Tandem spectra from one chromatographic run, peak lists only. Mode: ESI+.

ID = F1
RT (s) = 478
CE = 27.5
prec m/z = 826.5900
86.097/8
91.949/7
146.983/6
184.074/100
643.471/8

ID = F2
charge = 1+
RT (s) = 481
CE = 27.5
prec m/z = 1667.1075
125.000/3
146.981/3
184.074/100

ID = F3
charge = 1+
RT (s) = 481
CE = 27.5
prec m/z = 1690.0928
120.141/4
146.982/52
184.074/33
211.210/7
386.172/8
411.589/9
599.508/25
621.488/100
622.486/40
661.786/11
745.483/43
746.495/17
804.554/28
805.562/14
1284.439/11
1471.602/11
1487.525/11

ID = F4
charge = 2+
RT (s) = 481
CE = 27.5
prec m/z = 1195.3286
198.090/4
306.803/4
367.436/5
421.102/5
432.578/5
595.478/6
599.508/25
619.472/9
620.475/5
621.487/100
622.492/17
745.482/46
746.484/14
804.553/52
805.569/7
813.844/6
1150.931/6

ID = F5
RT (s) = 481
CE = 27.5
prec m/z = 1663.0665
139.061/6
142.807/6
146.982/44
165.024/7
184.074/100
322.746/9
411.838/9
529.992/10
595.472/23
597.485/9
599.511/16
600.507/14
621.484/73
622.490/18
645.481/12
696.505/16
745.486/25
766.882/12
769.480/11
804.556/21
980.276/11
1581.967/11

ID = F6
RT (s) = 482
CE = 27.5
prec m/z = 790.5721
86.097/26
91.954/7
146.982/41
184.074/100
299.259/8
585.489/4
607.471/47
731.464/5

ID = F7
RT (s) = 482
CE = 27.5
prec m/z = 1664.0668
115.966/5
133.433/6
146.982/55
184.074/100
302.286/9
361.454/11
467.488/15
595.476/22
621.487/63
622.495/34
745.485/26
746.479/24
804.555/20
996.220/16
1143.445/15
1262.203/13

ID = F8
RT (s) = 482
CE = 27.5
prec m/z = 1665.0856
133.776/4
146.830/4
146.982/18
168.264/5
176.307/5
178.254/5
184.074/100
319.282/6
595.473/9
599.506/8
621.491/19
622.492/11
745.498/8
804.555/10
911.945/7
1463.014/9
1540.207/8

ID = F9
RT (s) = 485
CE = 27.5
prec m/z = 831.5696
86.097/7
184.074/100
185.077/11
648.498/4

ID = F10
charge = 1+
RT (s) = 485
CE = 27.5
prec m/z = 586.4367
91.949/9
91.956/3
362.190/4
418.252/24
474.315/100
530.377/37
586.440/6

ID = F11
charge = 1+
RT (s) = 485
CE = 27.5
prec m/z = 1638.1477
140.020/3
146.982/12
169.245/3
184.074/100
281.301/4
319.276/5
621.486/7
1105.604/6

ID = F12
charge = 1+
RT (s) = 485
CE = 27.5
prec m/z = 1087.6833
88.039/5
91.953/17
110.887/5
120.855/5
521.806/8
597.205/7
884.605/17
1087.690/100

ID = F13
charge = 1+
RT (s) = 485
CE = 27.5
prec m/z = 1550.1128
126.439/4
184.074/100
214.045/6
261.575/7
458.300/7
1065.178/9

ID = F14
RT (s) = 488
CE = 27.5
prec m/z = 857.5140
86.097/5
184.074/100
185.077/11
283.020/5

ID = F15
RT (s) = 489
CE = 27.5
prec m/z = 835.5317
86.097/6
91.952/6
184.074/100
185.077/28
186.078/17

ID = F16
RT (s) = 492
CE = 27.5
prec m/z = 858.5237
86.097/5
184.074/100
185.077/18
186.078/6
283.021/4

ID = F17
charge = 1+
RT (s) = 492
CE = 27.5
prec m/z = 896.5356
65.989/6
86.097/30
91.948/24
91.955/23
112.140/6
146.982/44
156.894/6
645.487/100
769.475/24
828.544/13

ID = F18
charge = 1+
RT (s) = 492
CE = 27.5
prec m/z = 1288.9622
89.873/25
91.950/100
146.982/65
621.485/82
632.417/31

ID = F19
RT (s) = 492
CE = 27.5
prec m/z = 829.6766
86.097/41
87.100/6
91.952/6
95.086/4
146.982/88
184.074/93
624.508/16
645.483/12
646.491/100
646.602/4
770.482/14

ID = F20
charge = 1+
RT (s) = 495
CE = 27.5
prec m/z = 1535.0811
110.425/6
134.612/6
146.407/7
146.982/69
147.985/12
184.074/14
198.091/11
573.487/18
574.491/16
595.471/100
596.474/63
719.467/46
720.466/30
778.533/38
779.537/32
1045.582/8

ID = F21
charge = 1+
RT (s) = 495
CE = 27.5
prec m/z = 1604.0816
112.633/3
112.971/4
136.804/5
146.981/13
184.074/100
189.251/5
235.182/7
239.373/6
254.022/7
447.478/6
595.471/10

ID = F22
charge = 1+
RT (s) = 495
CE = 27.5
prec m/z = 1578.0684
146.982/6
184.074/100
185.077/6
239.420/3
376.603/4
395.602/5
417.431/4
491.124/5
595.472/8
654.531/5
658.963/5
684.539/4
917.985/5
1030.225/5

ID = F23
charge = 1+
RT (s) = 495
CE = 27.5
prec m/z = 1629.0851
146.982/41
184.074/100
192.973/16
194.880/18
266.780/23
337.679/22
342.167/20
419.470/26
526.516/26
595.477/51
596.474/35
598.734/27
621.489/32
638.889/29
772.949/30
778.541/33
794.404/27

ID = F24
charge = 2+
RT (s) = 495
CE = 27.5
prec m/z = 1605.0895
394.492/38
401.311/34
595.474/100
596.478/57
719.467/60
778.542/79
779.542/58
782.581/47
789.348/48
1052.331/49
1255.222/47
1284.411/44
1394.405/48
1607.638/49
2808.485/66

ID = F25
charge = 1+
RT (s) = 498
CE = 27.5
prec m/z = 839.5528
64.956/26
91.953/100
184.075/44
225.822/29
354.382/30
596.467/34
829.286/33

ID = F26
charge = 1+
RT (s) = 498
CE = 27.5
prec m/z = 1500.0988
184.074/100
1192.764/11

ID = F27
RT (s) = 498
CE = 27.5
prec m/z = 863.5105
86.097/35
91.952/72
146.982/88
162.183/16
180.885/21
208.810/23
285.295/18
570.065/20
595.472/100
719.462/27
778.530/27

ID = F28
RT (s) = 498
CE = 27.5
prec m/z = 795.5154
86.097/4
184.074/100
185.078/12

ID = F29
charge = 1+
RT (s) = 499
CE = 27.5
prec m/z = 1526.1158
125.000/4
153.145/3
184.074/100
309.741/4
333.723/3
529.239/3
719.485/4
895.254/4

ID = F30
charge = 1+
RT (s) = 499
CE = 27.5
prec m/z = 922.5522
86.097/30
91.949/25
91.954/19
146.982/62
210.198/10
331.891/10
649.517/12
671.502/100
795.501/17
797.093/11
854.563/15

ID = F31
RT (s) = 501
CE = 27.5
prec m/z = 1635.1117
146.982/23
198.089/4
513.237/3
623.504/12
624.508/6
645.487/100
646.491/56
769.480/34
770.483/21
828.553/19
829.556/12

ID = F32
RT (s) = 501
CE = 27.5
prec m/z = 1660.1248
123.074/10
133.136/12
146.982/36
169.062/14
182.879/13
184.074/29
232.524/16
250.036/14
251.701/19
258.375/14
322.078/16
433.268/17
645.487/100
646.499/21
671.506/77
769.484/22
779.289/26
795.498/33
858.321/19
1267.261/21

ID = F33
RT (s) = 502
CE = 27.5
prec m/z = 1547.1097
146.982/3
184.074/100
185.077/4
515.401/3
542.496/9
595.481/3
597.824/3
645.492/7
666.483/5

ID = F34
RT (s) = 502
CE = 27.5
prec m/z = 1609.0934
130.725/9
146.982/26
164.782/10
184.074/100
217.001/9
355.485/14
462.384/14
595.467/15
645.490/79
666.494/18
728.249/15
769.483/30
1110.357/19
1504.028/16

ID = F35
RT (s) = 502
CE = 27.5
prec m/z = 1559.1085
119.172/10
120.510/7
146.982/43
184.074/76
195.686/10
224.881/12
266.471/13
323.000/14
331.472/12
542.494/55
543.499/44
586.663/15
595.473/32
596.474/22
645.484/100
646.495/58
666.484/60
769.475/38
828.560/19
1411.732/19

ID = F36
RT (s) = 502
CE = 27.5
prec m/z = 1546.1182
146.982/4
184.074/100
203.899/4
276.993/3
345.457/4
458.989/4
542.499/7
666.484/4
1193.916/5
1385.245/5

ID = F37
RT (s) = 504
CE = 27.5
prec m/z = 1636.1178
146.982/31
184.074/29
198.089/8
513.240/4
623.507/7
624.508/8
625.516/4
645.487/96
646.490/100
646.600/4
647.496/39
769.480/30
770.483/35
771.486/14
828.555/17
829.554/19
830.560/8

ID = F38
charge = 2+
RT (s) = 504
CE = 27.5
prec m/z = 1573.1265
478.331/10
542.493/39
543.497/18
550.334/13
551.332/11
623.505/10
645.489/100
646.491/60
647.493/13
666.483/52
667.492/23
725.559/29
726.560/21
769.482/55
770.486/39
771.485/11
806.571/41
807.576/25
828.554/64
829.556/37
830.559/13
1169.849/12

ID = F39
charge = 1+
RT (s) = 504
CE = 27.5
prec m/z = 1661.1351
146.981/51
147.520/8
184.074/18
226.731/13
243.854/12
645.487/95
646.491/43
671.402/22
671.502/100
672.508/86
769.478/28
795.498/46
828.550/19
854.565/24
926.300/20
1241.753/20

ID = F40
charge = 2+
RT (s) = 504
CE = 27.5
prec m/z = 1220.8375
184.074/100
223.470/13
288.890/12
377.664/12
589.882/14
645.488/53
646.501/26
769.484/27
770.323/16
828.557/26
966.329/15
1974.242/21

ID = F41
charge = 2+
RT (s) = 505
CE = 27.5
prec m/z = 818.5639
125.000/4
184.074/100
185.078/3
382.649/4
1026.336/4
1058.097/3
1481.100/4

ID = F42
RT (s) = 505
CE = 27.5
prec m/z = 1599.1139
146.481/8
146.543/7
146.981/17
151.653/8
161.254/7
184.074/100
198.090/16
198.313/9
297.342/11
406.270/11
442.051/11
493.582/13
557.859/10
645.489/31
646.490/23

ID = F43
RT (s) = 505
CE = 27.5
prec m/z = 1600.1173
124.153/3
179.217/4
184.074/100
198.089/7
213.161/4
229.809/5
260.886/4
645.484/10
646.488/6

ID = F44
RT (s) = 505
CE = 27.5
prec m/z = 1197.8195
91.954/100
209.834/40
210.939/38
363.098/52
567.026/55
603.769/47

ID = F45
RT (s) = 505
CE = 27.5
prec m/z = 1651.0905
117.014/24
118.024/29
141.727/27
160.949/28
184.074/100
187.768/35
243.622/35
246.104/33
327.247/40
419.777/39
462.846/42
462.973/43
734.221/53
785.455/56
822.048/62
1640.029/65

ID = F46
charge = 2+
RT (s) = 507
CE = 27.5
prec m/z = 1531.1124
542.407/3
542.492/80
623.507/4
645.487/60
666.485/100
725.559/62
769.480/39
828.554/37

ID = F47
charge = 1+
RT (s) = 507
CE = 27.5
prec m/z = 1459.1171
125.000/4
184.074/100

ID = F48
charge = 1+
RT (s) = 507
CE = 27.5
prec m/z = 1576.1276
184.074/100
185.077/5

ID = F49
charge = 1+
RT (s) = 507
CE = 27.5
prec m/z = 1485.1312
184.074/100

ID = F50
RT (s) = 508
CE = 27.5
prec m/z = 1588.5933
184.074/100

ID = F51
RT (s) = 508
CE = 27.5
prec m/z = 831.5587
86.097/9
91.947/3
91.954/6
146.982/8
184.074/100
648.497/6

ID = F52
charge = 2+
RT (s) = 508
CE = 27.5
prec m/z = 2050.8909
283.670/5
287.733/5
494.637/7
513.236/7
645.488/100
646.492/19
671.505/31
705.171/7
769.478/68
770.483/13
795.493/20
828.552/70
829.559/13
854.580/20
2121.770/9

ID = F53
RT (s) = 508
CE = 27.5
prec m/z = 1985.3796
146.982/10
168.595/9
177.761/8
184.074/100
198.089/13
205.565/9
210.475/8
217.988/8
237.823/9
352.920/9
528.913/12
542.493/26
550.333/19
605.248/14
623.507/13
645.486/77
666.491/25
725.565/17
769.482/37
828.559/31
859.533/14
1783.518/14

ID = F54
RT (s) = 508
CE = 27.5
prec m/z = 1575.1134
146.982/6
150.795/3
164.988/3
181.088/4
184.074/100
184.664/4
185.077/6
258.965/4
388.541/5
515.358/5
645.481/7
860.157/7
973.600/6
1069.689/6
1178.434/7

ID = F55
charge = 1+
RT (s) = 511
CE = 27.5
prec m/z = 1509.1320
125.000/3
184.074/100

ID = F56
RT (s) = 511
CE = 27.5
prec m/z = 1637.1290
125.000/3
146.982/15
184.074/100
198.090/5
623.504/5
645.489/31
646.489/28
647.496/17
671.502/6
769.482/8
770.486/7
771.493/9
828.550/7
829.558/4
830.563/4
1023.934/5

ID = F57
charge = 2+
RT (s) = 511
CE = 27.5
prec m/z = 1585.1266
542.491/32
543.495/14
595.473/16
623.507/8
645.488/100
646.489/42
647.493/8
666.487/43
667.485/12
671.503/22
719.461/9
725.563/16
726.562/11
769.484/56
770.491/22
778.539/11
795.503/20
806.570/9
828.553/54
829.562/29
830.564/9
854.564/18

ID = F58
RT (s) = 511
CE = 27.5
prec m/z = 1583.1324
146.982/14
184.074/100
185.077/5
198.090/5
417.502/4
520.710/5
530.508/4
542.494/28
543.490/5
645.486/43
646.493/8
666.489/14
725.560/7
769.481/22
828.561/15
1296.587/6

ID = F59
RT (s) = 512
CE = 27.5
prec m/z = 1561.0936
139.768/5
146.982/38
173.935/5
184.074/100
185.077/6
266.420/5
270.276/5
270.930/5
294.752/6
395.920/8
507.816/13
523.480/10
545.464/13
546.461/8
621.479/8
645.490/16
669.461/9
671.504/35
672.508/30
795.495/9
796.510/11
816.059/10

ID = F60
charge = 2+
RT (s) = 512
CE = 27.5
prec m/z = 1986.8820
507.950/8
542.493/29
543.500/8
645.487/100
645.589/8
646.490/35
647.495/8
666.487/34
667.495/14
671.507/15
725.555/28
726.567/10
769.480/67
770.483/31
795.489/9
820.602/7
828.554/83
829.561/28
1193.904/7
1424.739/9
1599.786/7
1628.755/8

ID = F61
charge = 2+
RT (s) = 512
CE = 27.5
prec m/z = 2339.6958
360.550/9
542.492/45
543.497/18
567.002/10
643.329/12
645.489/76
646.491/49
647.499/14
666.485/70
667.494/36
671.507/15
725.561/56
726.563/33
727.567/17
728.520/21
769.478/64
770.480/28
806.569/11
828.554/100
829.559/50
830.561/21
855.586/11

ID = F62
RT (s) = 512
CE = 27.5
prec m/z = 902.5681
70.088/10
89.060/14
91.949/100
91.956/35
95.044/10
98.985/22
147.195/10
275.780/13
309.278/15
327.676/11
426.279/13

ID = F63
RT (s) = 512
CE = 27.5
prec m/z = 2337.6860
184.074/71
198.089/13
209.898/11
211.225/10
249.682/13
542.493/65
628.576/15
645.489/100
646.494/22
666.485/70
769.481/80
828.557/43
886.049/17
1753.190/17

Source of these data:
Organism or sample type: Mus musculus
Acquired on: Thermo Q Exactive Orbitrap
Treatment: dimethyl fumarate
Material: blood plasma
Medium: linoleic acid-enriched diet
This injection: sample source: Plasma; diet: LA; chromatography: Reversed phase; Thermo Acclaim C30 (150 x 2.1mm,3um)
Project: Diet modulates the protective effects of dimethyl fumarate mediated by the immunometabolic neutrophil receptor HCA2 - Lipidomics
